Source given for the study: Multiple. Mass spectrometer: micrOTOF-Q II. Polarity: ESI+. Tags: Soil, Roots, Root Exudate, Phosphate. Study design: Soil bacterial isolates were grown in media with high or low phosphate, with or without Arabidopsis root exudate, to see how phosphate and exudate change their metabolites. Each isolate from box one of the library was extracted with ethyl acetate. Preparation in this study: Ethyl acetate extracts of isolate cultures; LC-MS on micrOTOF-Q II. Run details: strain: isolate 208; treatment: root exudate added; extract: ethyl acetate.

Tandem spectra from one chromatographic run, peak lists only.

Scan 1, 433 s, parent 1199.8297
m/z 537.401 (I=100) m/z 538.403 (I=27) m/z 539.400 (I=6) m/z 685.443 (I=34) m/z 686.443 (I=14)

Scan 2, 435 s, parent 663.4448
m/z 327.082 (I=10) m/z 383.144 (I=36) m/z 384.148 (I=7) m/z 439.206 (I=69) m/z 440.210 (I=18) m/z 495.269 (I=100) m/z 496.272 (I=33) m/z 497.273 (I=9) m/z 551.329 (I=49) m/z 552.334 (I=18) m/z 553.331 (I=4) m/z 607.393 (I=11) m/z 608.397 (I=7)

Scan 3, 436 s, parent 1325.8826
m/z 439.205 (I=14) m/z 495.267 (I=71) m/z 496.269 (I=21) m/z 497.268 (I=4) m/z 551.328 (I=100) m/z 552.331 (I=27) m/z 553.336 (I=6) m/z 607.389 (I=97) m/z 608.393 (I=34) m/z 609.395 (I=7) m/z 663.454 (I=77) m/z 664.458 (I=32) m/z 665.461 (I=7)

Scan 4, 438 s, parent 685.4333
m/z 685.442 (I=100)

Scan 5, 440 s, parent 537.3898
m/z 330.889 (I=46) m/z 369.227 (I=100) m/z 497.383 (I=82) m/z 525.074 (I=71) m/z 535.419 (I=64)

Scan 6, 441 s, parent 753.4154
m/z 685.439 (I=100) m/z 686.438 (I=52) m/z 687.450 (I=21)

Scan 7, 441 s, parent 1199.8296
m/z 537.397 (I=100) m/z 538.396 (I=28) m/z 539.400 (I=11) m/z 685.439 (I=51) m/z 686.438 (I=19) m/z 687.452 (I=8)

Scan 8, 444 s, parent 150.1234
m/z 134.093 (I=11) m/z 135.100 (I=52) m/z 136.103 (I=7) m/z 150.126 (I=100)

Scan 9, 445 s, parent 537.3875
m/z 313.864 (I=1) m/z 369.208 (I=2) m/z 370.214 (I=1) m/z 461.414 (I=1) m/z 535.486 (I=1) m/z 537.395 (I=100)

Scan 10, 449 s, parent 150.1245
m/z 134.093 (I=6) m/z 135.100 (I=46) m/z 136.104 (I=5) m/z 150.125 (I=100)

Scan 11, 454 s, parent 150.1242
m/z 120.074 (I=4) m/z 134.091 (I=12) m/z 135.100 (I=45) m/z 136.103 (I=4) m/z 150.125 (I=100)

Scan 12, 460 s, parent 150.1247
m/z 120.077 (I=3) m/z 134.093 (I=8) m/z 135.100 (I=51) m/z 136.103 (I=6) m/z 150.125 (I=100)

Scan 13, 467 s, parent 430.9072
m/z 158.963 (I=11) m/z 226.953 (I=10) m/z 412.353 (I=5) m/z 428.393 (I=100) m/z 429.393 (I=37)

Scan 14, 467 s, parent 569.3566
m/z 158.962 (I=40) m/z 226.951 (I=100) m/z 227.963 (I=5) m/z 228.951 (I=8) m/z 525.402 (I=11) m/z 526.399 (I=5) m/z 531.398 (I=6) m/z 567.467 (I=6)

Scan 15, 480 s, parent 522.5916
m/z 158.960 (I=12) m/z 263.272 (I=8) m/z 519.266 (I=5) m/z 522.595 (I=100)

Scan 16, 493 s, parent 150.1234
m/z 134.093 (I=8) m/z 135.101 (I=52) m/z 136.105 (I=4) m/z 150.126 (I=100)

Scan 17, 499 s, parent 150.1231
m/z 134.092 (I=12) m/z 135.101 (I=51) m/z 136.104 (I=6) m/z 150.125 (I=100)

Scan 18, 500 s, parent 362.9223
m/z 158.959 (I=100)

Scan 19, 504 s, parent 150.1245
m/z 134.093 (I=9) m/z 135.101 (I=54) m/z 136.105 (I=6) m/z 150.126 (I=100)

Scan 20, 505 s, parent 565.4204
m/z 158.964 (I=8) m/z 226.951 (I=9) m/z 227.949 (I=1) m/z 322.862 (I=1) m/z 369.201 (I=2) m/z 390.834 (I=1) m/z 522.375 (I=1) m/z 523.394 (I=2) m/z 565.423 (I=100)

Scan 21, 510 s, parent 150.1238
m/z 134.093 (I=8) m/z 135.101 (I=48) m/z 136.105 (I=8) m/z 150.126 (I=100)

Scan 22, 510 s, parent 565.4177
m/z 158.963 (I=25) m/z 159.965 (I=9) m/z 226.955 (I=100) m/z 285.863 (I=10) m/z 563.446 (I=8)

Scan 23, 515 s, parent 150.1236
m/z 120.077 (I=3) m/z 134.092 (I=9) m/z 135.101 (I=56) m/z 136.104 (I=5) m/z 150.125 (I=100)

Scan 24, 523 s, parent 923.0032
m/z 247.938 (I=26) m/z 339.951 (I=23) m/z 341.935 (I=14) m/z 376.268 (I=16) m/z 411.940 (I=20) m/z 453.958 (I=31) m/z 545.956 (I=39) m/z 563.959 (I=13) m/z 565.971 (I=31) m/z 566.940 (I=10) m/z 654.937 (I=14) m/z 655.978 (I=23) m/z 657.985 (I=15) m/z 677.981 (I=44) m/z 678.959 (I=21) m/z 679.973 (I=15) m/z 735.720 (I=17) m/z 789.985 (I=100) m/z 923.012 (I=98)

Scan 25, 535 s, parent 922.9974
m/z 297.950 (I=17) m/z 319.928 (I=15) m/z 321.935 (I=34) m/z 339.932 (I=29) m/z 411.938 (I=12) m/z 431.940 (I=28) m/z 432.935 (I=11) m/z 433.946 (I=27) m/z 449.977 (I=20) m/z 451.979 (I=18) m/z 453.947 (I=46) m/z 472.936 (I=19) m/z 523.957 (I=12) m/z 545.956 (I=26) m/z 563.973 (I=19) m/z 565.955 (I=61) m/z 658.974 (I=18) m/z 677.982 (I=92) m/z 678.969 (I=19) m/z 789.986 (I=100) m/z 791.002 (I=23) m/z 792.014 (I=17)

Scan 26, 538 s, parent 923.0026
m/z 175.995 (I=12) m/z 299.925 (I=16) m/z 319.935 (I=17) m/z 321.935 (I=27) m/z 339.934 (I=35) m/z 341.933 (I=31) m/z 342.924 (I=27) m/z 431.966 (I=17) m/z 433.943 (I=18) m/z 451.965 (I=18) m/z 453.946 (I=28) m/z 545.971 (I=21) m/z 565.958 (I=77) m/z 566.951 (I=14) m/z 657.967 (I=21) m/z 675.982 (I=19) m/z 677.974 (I=71) m/z 678.980 (I=23) m/z 790.001 (I=100) m/z 790.998 (I=18) m/z 807.990 (I=17) m/z 906.306 (I=17)

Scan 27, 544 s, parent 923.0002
m/z 229.929 (I=15) m/z 247.933 (I=15) m/z 250.911 (I=10) m/z 319.926 (I=17) m/z 321.926 (I=30) m/z 342.909 (I=8) m/z 411.950 (I=8) m/z 453.945 (I=25) m/z 454.938 (I=10) m/z 474.915 (I=16) m/z 515.954 (I=12) m/z 543.961 (I=8) m/z 545.947 (I=8) m/z 565.959 (I=38) m/z 657.958 (I=9) m/z 675.989 (I=10) m/z 677.972 (I=80) m/z 789.980 (I=87) m/z 790.993 (I=17) m/z 791.991 (I=9) m/z 808.018 (I=11) m/z 923.012 (I=100)

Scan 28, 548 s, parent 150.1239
m/z 134.096 (I=4) m/z 135.101 (I=71) m/z 136.103 (I=13) m/z 150.125 (I=100)

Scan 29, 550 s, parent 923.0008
m/z 229.925 (I=11) m/z 247.935 (I=13) m/z 319.924 (I=14) m/z 320.909 (I=21) m/z 321.933 (I=29) m/z 340.934 (I=12) m/z 341.934 (I=20) m/z 342.914 (I=11) m/z 430.932 (I=13) m/z 433.943 (I=13) m/z 453.946 (I=22) m/z 545.953 (I=14) m/z 563.975 (I=22) m/z 565.965 (I=43) m/z 566.946 (I=13) m/z 675.979 (I=23) m/z 677.976 (I=80) m/z 678.989 (I=20) m/z 769.981 (I=15) m/z 789.985 (I=98) m/z 790.996 (I=13) m/z 923.008 (I=100)

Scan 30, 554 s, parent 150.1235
m/z 120.064 (I=5) m/z 134.089 (I=6) m/z 135.099 (I=34) m/z 150.124 (I=100)
